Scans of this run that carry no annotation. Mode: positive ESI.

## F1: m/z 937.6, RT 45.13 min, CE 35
360.8,68 553.3,49 659.4,45 692.4,35 724.5,56 779.4,29 849.4,29 863.7,51 920.6,100

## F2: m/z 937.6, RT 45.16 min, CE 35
350.4,26 417.5,34 658.7,40 739.7,100 757.6,19 837.7,21 910.5,32 919.5,57

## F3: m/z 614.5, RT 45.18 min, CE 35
283.3,6 333.4,8 335.4,7 337.4,8 341.3,6 355.5,7 489.4,9 503.4,27 504.5,8 515.4,8 521.5,51 522.6,26 529.4,9 539.4,33 540.5,17 543.5,6 557.6,11 558.6,6 559.5,6 577.5,8 595.5,100 596.6,58

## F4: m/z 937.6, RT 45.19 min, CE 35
439.1,38 492.3,45 565.2,70 570.7,100 635.2,19 640.2,32 658.1,85 687.2,89 757.5,52

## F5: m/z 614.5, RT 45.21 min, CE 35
313.4,5 335.3,8 337.4,10 341.5,5 383.4,5 461.5,5 475.5,5 489.5,10 503.4,23 504.4,8 515.5,6 517.5,5 521.4,51 522.4,20 529.4,8 539.4,29 540.5,12 543.4,7 557.5,7 577.4,9 595.5,100 596.6,43

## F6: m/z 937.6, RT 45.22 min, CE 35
419.6,39 435.1,41 564.6,100 587.4,74 919.2,68

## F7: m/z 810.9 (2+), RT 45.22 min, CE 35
456.4,4 666.1,25 680.1,82 681.0,9 722.7,23 727.7,12 736.3,100 737.0,90 788.1,28 789.1,5 793.0,8 793.8,13 801.8,9 994.4,8 995.5,4 1065.5,13 1066.5,5 1164.5,32 1165.6,19 1166.6,5 1221.6,15 1222.8,6

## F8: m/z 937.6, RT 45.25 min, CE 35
308.3,28 537.5,36 613.2,76 657.3,100 739.7,22 757.5,42 855.9,48

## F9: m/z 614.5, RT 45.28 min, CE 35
333.3,6 335.5,8 337.4,10 369.4,6 475.5,7 489.4,9 490.4,6 503.5,21 504.4,11 515.4,7 517.5,7 521.5,53 522.5,28 529.4,8 539.5,30 540.5,10 543.2,8 557.5,9 559.5,7 577.5,10 595.5,100 596.5,50

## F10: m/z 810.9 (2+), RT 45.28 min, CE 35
439.2,2 666.1,12 680.1,45 680.9,5 722.4,6 723.2,6 727.8,5 728.5,2 736.7,100 788.1,18 793.3,6 794.0,3 801.6,3 994.4,3 1065.4,9 1066.5,3 1164.6,13 1165.6,7 1166.6,3 1221.4,6 1222.6,4

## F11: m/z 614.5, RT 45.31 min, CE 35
213.2,6 259.3,7 333.2,7 335.3,8 337.4,11 341.3,7 383.5,7 475.4,6 489.4,9 503.4,19 504.5,11 517.4,6 521.5,49 522.6,25 529.5,7 539.5,26 540.5,15 543.4,9 557.5,10 577.5,8 595.4,100 596.5,55

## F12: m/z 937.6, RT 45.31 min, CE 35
417.3,76 545.0,11 640.4,38 775.5,53 780.8,100 839.5,45

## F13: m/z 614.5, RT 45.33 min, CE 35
299.3,6 315.1,6 323.3,6 335.3,9 337.3,12 397.4,6 475.2,7 489.4,12 503.3,23 504.4,13 517.5,8 521.4,57 522.5,28 529.5,9 539.5,37 540.5,20 543.4,10 557.5,13 558.5,6 577.5,11 595.5,100 596.5,62

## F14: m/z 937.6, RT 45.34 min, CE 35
431.3,10 432.3,55 591.6,100 631.1,21 775.7,29 875.4,17 895.7,19 905.3,32 919.4,30

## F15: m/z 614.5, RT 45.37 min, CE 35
199.1,5 333.4,6 335.3,9 337.4,8 355.4,5 475.3,6 489.4,10 503.5,20 504.4,9 515.3,5 517.5,6 521.4,49 522.6,21 529.5,9 539.4,26 540.5,15 543.4,6 557.6,8 559.6,7 577.5,10 595.5,100 596.5,49

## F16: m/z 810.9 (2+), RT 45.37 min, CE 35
308.3,2 456.2,2 666.1,11 680.1,50 681.0,6 722.6,13 727.8,5 736.6,100 737.5,10 788.0,19 789.0,3 793.2,7 794.0,3 801.7,3 994.4,4 1065.5,7 1066.6,3 1164.6,15 1165.6,9 1166.6,2 1221.7,9 1222.6,4

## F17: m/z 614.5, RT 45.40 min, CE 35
241.3,6 255.3,6 315.4,6 333.3,8 335.2,11 337.4,10 383.4,7 489.4,10 503.4,23 504.6,9 515.4,6 521.5,49 522.5,25 529.5,10 530.6,6 539.5,30 540.5,15 543.5,6 557.5,9 577.6,7 595.5,100 596.5,52

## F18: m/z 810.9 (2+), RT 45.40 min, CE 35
308.1,3 666.1,13 680.0,39 680.9,9 722.6,9 727.8,4 736.6,100 737.4,11 788.1,20 788.9,5 793.5,10 801.8,6 994.5,5 1065.4,9 1066.5,4 1164.5,17 1165.5,10 1221.5,6 1222.6,4

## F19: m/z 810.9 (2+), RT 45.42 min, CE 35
308.3,2 456.3,2 665.9,10 666.7,6 679.9,33 680.6,22 722.6,15 727.6,3 736.6,100 737.4,13 788.1,16 789.1,3 793.2,9 801.7,3 994.4,5 995.4,3 1065.5,8 1066.4,3 1164.5,18 1165.6,11 1221.6,7 1222.6,5

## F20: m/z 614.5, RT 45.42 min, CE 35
241.2,7 259.2,8 333.4,8 335.3,12 337.3,12 355.4,7 383.2,7 489.5,11 503.4,25 504.4,10 515.5,7 517.4,9 521.4,54 522.5,20 529.4,8 539.4,34 540.5,15 543.2,6 557.5,11 577.6,8 595.5,100 596.5,46

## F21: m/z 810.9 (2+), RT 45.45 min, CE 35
439.3,3 666.1,23 671.1,4 680.1,82 681.0,7 722.4,11 723.1,12 727.5,9 736.4,100 737.1,82 788.2,40 793.2,10 793.9,8 801.6,8 994.4,7 1065.5,11 1066.6,6 1164.5,28 1165.5,17 1166.6,4 1221.6,12 1222.5,7

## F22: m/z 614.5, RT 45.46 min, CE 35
241.3,6 335.4,9 337.4,9 369.4,7 475.4,7 489.6,13 501.4,6 503.5,19 504.4,14 517.6,9 521.4,47 522.5,36 529.5,10 539.4,26 540.5,14 543.5,8 557.4,8 558.4,8 577.4,9 578.5,8 595.5,100 596.5,68

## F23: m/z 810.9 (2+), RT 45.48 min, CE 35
308.3,2 666.0,10 666.9,3 680.1,51 681.1,4 722.7,11 723.6,3 727.6,6 736.6,100 737.5,12 788.2,17 793.3,6 794.1,4 801.8,4 994.3,4 1065.5,6 1066.6,3 1136.6,2 1164.5,15 1165.6,13 1221.6,7 1222.7,5

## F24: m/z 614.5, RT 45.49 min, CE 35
333.3,7 335.4,9 337.4,9 369.4,6 475.2,7 489.4,9 490.5,5 503.5,19 504.4,7 515.4,6 517.5,5 521.5,56 522.5,21 529.5,5 539.5,33 540.5,14 543.4,8 557.5,13 577.5,10 578.5,5 595.5,100 596.6,42

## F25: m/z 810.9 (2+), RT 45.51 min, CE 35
308.2,4 439.2,2 666.1,13 680.0,50 681.0,8 722.7,13 727.7,4 736.6,100 737.4,10 780.3,2 788.2,18 789.1,3 793.1,5 794.2,4 801.7,4 994.5,4 1065.5,7 1066.6,4 1164.5,17 1165.5,9 1221.6,6 1222.6,5

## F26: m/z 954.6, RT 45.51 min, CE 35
313.5,4 335.5,5 337.3,10 391.4,9 449.4,4 473.3,4 515.4,3 521.4,3 571.8,2 579.6,3 595.8,4 613.6,100 649.7,3 685.1,3 737.7,3 757.1,4 768.4,5 772.7,4 837.5,5 873.3,4 937.9,13 938.8,4

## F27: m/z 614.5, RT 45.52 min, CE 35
333.4,6 335.4,8 337.3,12 369.4,6 397.3,6 475.4,6 489.4,12 503.4,27 504.5,12 515.3,7 517.5,7 521.4,52 522.5,23 529.4,6 539.4,28 540.5,17 543.6,6 557.5,10 577.4,9 578.5,7 595.5,100 596.6,56

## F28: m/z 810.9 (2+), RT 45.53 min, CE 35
308.3,4 666.1,23 680.1,75 681.2,4 722.3,20 723.1,12 727.6,5 728.5,5 736.4,100 737.0,76 787.9,19 788.7,14 793.2,13 794.1,4 801.8,5 994.5,5 1065.5,13 1066.5,6 1164.5,27 1165.6,17 1221.6,8 1222.7,8

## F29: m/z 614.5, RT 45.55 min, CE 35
315.4,6 333.3,6 335.3,9 337.4,7 355.4,5 383.4,5 475.6,6 489.4,10 503.5,19 504.4,10 517.5,9 521.4,44 522.5,19 529.3,8 531.5,5 539.4,26 540.6,13 543.4,8 557.5,6 577.5,9 595.5,100 596.5,41

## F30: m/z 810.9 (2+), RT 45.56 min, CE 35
308.2,3 439.3,2 456.3,3 666.2,16 679.8,30 680.5,26 722.6,12 727.8,6 736.6,100 737.5,8 787.9,12 788.6,10 793.2,7 793.9,4 801.7,6 994.3,5 1065.4,7 1066.5,5 1164.5,15 1165.5,10 1221.6,6 1222.6,4

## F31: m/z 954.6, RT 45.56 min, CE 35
281.3,2 329.6,5 333.3,10 337.5,12 365.5,2 471.5,4 539.4,12 557.3,3 595.4,21 611.1,2 613.3,100 613.9,3 635.2,9 675.4,3 721.4,2 757.3,22 775.0,7 791.1,4 871.9,7 872.8,3 879.1,8 935.3,4

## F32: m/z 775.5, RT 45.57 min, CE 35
387.4,2 405.3,2 479.3,2 497.5,2 545.5,4 595.5,3 611.7,7 613.6,100 625.6,4 637.6,2 644.7,4 655.4,7 665.3,2 679.6,3 697.5,5 700.8,2 702.0,8 703.5,2 721.5,11 739.5,19 756.9,6 757.6,34

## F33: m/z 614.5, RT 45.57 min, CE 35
327.4,7 333.1,7 337.4,12 339.4,6 351.5,7 355.4,6 369.4,7 489.3,13 501.5,7 503.4,20 504.4,11 517.5,7 521.4,54 522.5,26 529.4,6 539.5,31 540.5,16 543.4,8 559.5,8 577.6,14 595.5,100 596.5,72

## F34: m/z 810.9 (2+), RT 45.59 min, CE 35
308.3,3 456.2,2 666.1,15 679.9,27 680.5,21 722.4,9 723.1,6 727.7,5 736.6,100 737.4,9 788.1,17 789.0,3 793.2,10 794.1,4 801.6,4 994.5,3 1065.5,8 1066.6,5 1164.6,20 1165.6,7 1221.6,6 1222.7,4

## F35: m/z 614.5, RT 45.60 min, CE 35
259.2,5 333.4,5 335.3,8 337.3,9 347.4,5 457.6,6 475.3,6 489.4,11 490.4,6 503.3,21 504.3,12 521.4,48 522.5,24 529.6,6 539.5,22 540.4,13 543.5,7 557.4,8 559.5,7 577.6,8 595.5,100 596.5,49

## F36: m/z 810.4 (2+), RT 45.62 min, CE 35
308.2,2 456.3,2 538.2,2 666.1,11 680.1,48 680.9,6 722.4,9 723.2,6 727.8,5 736.6,100 737.5,9 788.1,17 792.8,2 793.5,7 801.6,5 994.5,5 1065.5,7 1066.5,4 1164.6,16 1165.6,9 1221.6,8 1222.6,3

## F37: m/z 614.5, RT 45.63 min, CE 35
199.2,5 333.3,7 335.3,10 337.4,10 397.2,6 475.6,6 489.5,8 503.4,20 504.4,9 515.6,5 517.5,6 521.4,46 522.5,22 529.4,9 539.4,31 540.4,13 543.6,7 557.5,10 559.5,5 577.5,9 595.5,100 596.5,45

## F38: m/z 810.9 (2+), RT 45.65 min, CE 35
308.2,3 665.8,4 666.4,4 680.1,53 681.0,8 722.4,7 723.0,8 728.2,5 736.6,100 737.4,13 788.1,20 789.1,3 793.2,7 801.6,4 994.5,6 995.6,3 1065.5,7 1066.7,3 1164.6,15 1165.5,9 1221.6,5 1222.6,5

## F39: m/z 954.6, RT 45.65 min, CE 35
335.4,3 415.3,5 491.8,5 503.7,3 529.5,6 557.3,7 574.6,4 577.8,10 595.5,8 610.1,7 613.6,100 629.5,5 642.3,4 658.1,7 659.2,5 664.5,4 683.6,6 757.2,7 760.5,6 791.5,4 872.5,7 918.2,5

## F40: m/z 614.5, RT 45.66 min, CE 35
241.2,8 335.3,12 337.4,14 369.3,7 397.2,7 449.3,7 461.4,7 489.5,11 502.8,6 503.6,27 504.5,10 517.5,8 521.4,56 522.4,24 529.4,9 539.4,39 540.4,14 543.5,10 557.5,11 577.4,8 595.5,100 596.5,63

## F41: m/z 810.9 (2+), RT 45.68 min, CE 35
308.3,3 456.3,2 666.1,14 679.9,33 680.5,19 722.6,11 727.7,5 736.6,100 737.5,8 788.1,21 792.8,3 793.4,5 794.1,3 801.7,4 994.5,3 1065.5,7 1066.5,4 1164.6,17 1165.6,9 1166.5,2 1221.6,7 1222.6,4

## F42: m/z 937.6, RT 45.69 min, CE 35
565.9,26 613.5,28 710.6,100 816.6,23

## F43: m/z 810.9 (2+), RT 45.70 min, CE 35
666.1,20 680.1,95 681.0,15 722.6,27 727.8,9 736.3,100 737.0,98 780.3,4 787.9,15 788.6,19 793.2,19 794.0,8 801.7,5 994.5,4 995.5,5 1065.6,14 1066.5,7 1164.5,27 1165.6,16 1166.7,4 1221.5,13 1222.6,9

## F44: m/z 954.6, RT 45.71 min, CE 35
301.3,5 415.5,17 417.8,5 427.5,8 451.2,4 497.4,4 521.5,4 543.7,3 549.5,3 571.6,4 595.7,17 613.5,100 635.5,4 676.8,3 703.5,3 739.4,5 757.2,9 757.9,3 774.0,4 791.9,10 919.3,4 938.1,6

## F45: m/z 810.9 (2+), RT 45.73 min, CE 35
666.1,13 679.8,30 680.6,27 722.4,8 723.1,6 727.7,5 736.6,100 737.4,12 788.1,18 789.0,2 792.9,4 793.7,5 801.7,6 994.4,3 1065.4,7 1066.5,3 1164.5,19 1165.7,10 1221.6,7 1222.6,4

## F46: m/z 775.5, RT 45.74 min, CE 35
313.1,3 411.3,4 443.4,5 461.3,9 533.4,4 547.7,3 555.3,3 569.6,3 577.4,5 595.5,8 611.5,3 613.6,100 631.0,9 655.6,4 693.0,4 697.6,3 701.6,16 703.5,9 721.6,21 739.5,24 742.4,3 757.3,49

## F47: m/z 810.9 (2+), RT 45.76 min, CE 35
308.3,3 665.9,9 666.6,8 680.1,42 681.0,3 722.6,13 727.7,6 736.6,100 737.5,7 787.9,10 788.5,9 793.0,4 793.7,6 801.7,4 994.5,3 1065.5,8 1066.5,3 1164.6,17 1165.6,10 1221.7,6 1222.6,4

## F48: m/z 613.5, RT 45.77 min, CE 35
241.2,5 311.2,4 333.4,7 335.3,8 337.3,9 339.3,5 383.4,4 415.4,4 433.4,4 475.5,8 489.5,13 491.6,4 503.5,21 517.4,7 521.5,40 529.4,6 531.4,4 539.4,21 543.4,7 557.5,6 577.5,5 595.4,100

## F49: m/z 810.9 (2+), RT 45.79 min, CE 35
439.4,3 665.9,8 666.5,6 679.8,26 680.4,26 722.4,8 723.0,10 727.7,6 736.6,100 737.4,14 788.1,17 793.2,7 793.8,3 994.5,3 995.5,3 1065.6,8 1066.6,4 1164.5,16 1165.5,10 1221.6,6 1222.5,6 1223.7,2

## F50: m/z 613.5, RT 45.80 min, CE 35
227.2,4 241.3,6 259.2,5 333.4,4 335.4,10 337.3,9 379.3,4 451.5,4 475.4,4 489.5,11 491.5,7 503.5,20 515.4,5 517.5,5 521.5,44 529.5,9 539.5,24 543.4,7 557.6,7 559.6,5 577.6,7 595.6,100

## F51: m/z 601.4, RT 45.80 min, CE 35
203.1,6 207.1,8 209.2,5 213.1,6 221.1,25 247.3,5 274.9,6 287.4,5 301.3,11 367.3,5 375.3,5 377.2,5 391.4,6 393.4,25 399.3,6 403.4,5 421.4,8 491.5,22 509.4,39 527.5,4 565.3,13 583.4,100

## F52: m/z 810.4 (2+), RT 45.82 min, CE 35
439.3,3 456.2,4 538.3,3 665.9,9 666.6,8 680.1,93 722.7,21 727.8,9 736.4,100 737.0,75 787.9,13 788.7,16 793.3,12 794.1,6 801.7,6 994.4,6 1065.4,9 1066.5,4 1164.5,23 1165.6,17 1221.7,10 1222.6,5

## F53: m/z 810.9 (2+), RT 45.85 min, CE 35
456.3,3 665.9,9 666.6,5 679.9,29 680.5,19 722.6,15 727.7,4 728.6,2 736.6,100 737.5,8 788.2,17 789.1,2 793.6,7 801.7,4 994.4,4 1065.5,7 1066.5,2 1164.5,14 1165.5,10 1166.5,3 1221.5,7 1222.5,5

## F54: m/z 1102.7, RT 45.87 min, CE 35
339.3,8 485.3,21 486.3,17 504.4,4 514.3,6 536.3,5 598.4,5 607.4,11 608.4,5 647.3,36 648.3,20 665.3,100 666.3,72 891.4,9 892.5,18 893.4,4 971.4,7 989.5,5 1043.5,10 1044.4,18 1083.6,21 1084.6,43

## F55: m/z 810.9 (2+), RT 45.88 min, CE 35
456.4,3 666.1,19 679.8,29 680.5,24 722.4,6 723.1,10 727.6,4 728.3,3 736.5,100 737.4,15 788.1,16 788.9,3 793.6,8 801.7,4 994.4,4 1065.4,9 1066.5,3 1164.6,16 1165.6,8 1166.6,3 1221.8,6 1222.7,3

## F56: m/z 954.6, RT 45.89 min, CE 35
303.6,7 313.3,5 327.7,17 337.0,8 387.3,9 485.5,4 521.2,6 539.5,13 577.5,15 595.3,21 595.9,11 604.6,5 613.5,100 721.5,6 739.7,6 757.6,4 801.6,3 937.2,9

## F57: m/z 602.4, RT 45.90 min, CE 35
185.3,6 221.2,18 222.1,15 255.1,5 287.3,9 300.5,6 301.6,7 329.5,6 392.6,5 393.5,16 394.4,11 421.4,8 491.5,9 492.5,9 509.4,19 510.5,13 527.5,6 548.4,6 565.5,8 566.6,13 583.4,57 584.5,100

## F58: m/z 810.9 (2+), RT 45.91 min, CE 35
308.2,4 666.1,20 680.1,100 681.1,10 722.6,24 728.1,6 736.4,96 737.1,81 788.1,30 789.0,4 792.8,4 793.6,13 801.8,5 994.4,7 995.5,4 1065.5,9 1066.5,8 1164.6,29 1165.6,16 1221.6,11 1222.7,7 1358.7,4

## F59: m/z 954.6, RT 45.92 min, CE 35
337.4,18 359.3,5 461.6,5 503.5,9 517.8,3 521.6,13 536.2,5 538.3,4 551.2,3 595.6,10 609.8,3 613.4,100 625.2,7 657.2,8 659.6,6 676.3,9 757.3,14 823.6,9 872.5,7 873.8,3 919.3,4 937.7,4

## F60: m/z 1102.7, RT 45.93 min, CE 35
339.1,7 391.2,4 485.3,23 486.3,15 504.3,6 607.3,12 608.3,5 647.3,34 648.4,18 665.3,100 666.3,44 834.3,4 891.4,8 892.4,14 970.6,4 971.5,5 989.5,5 1043.5,15 1044.4,8 1073.5,4 1083.6,25 1084.7,29

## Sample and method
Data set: Comparison of leaf metabolites among spinach varieties 2
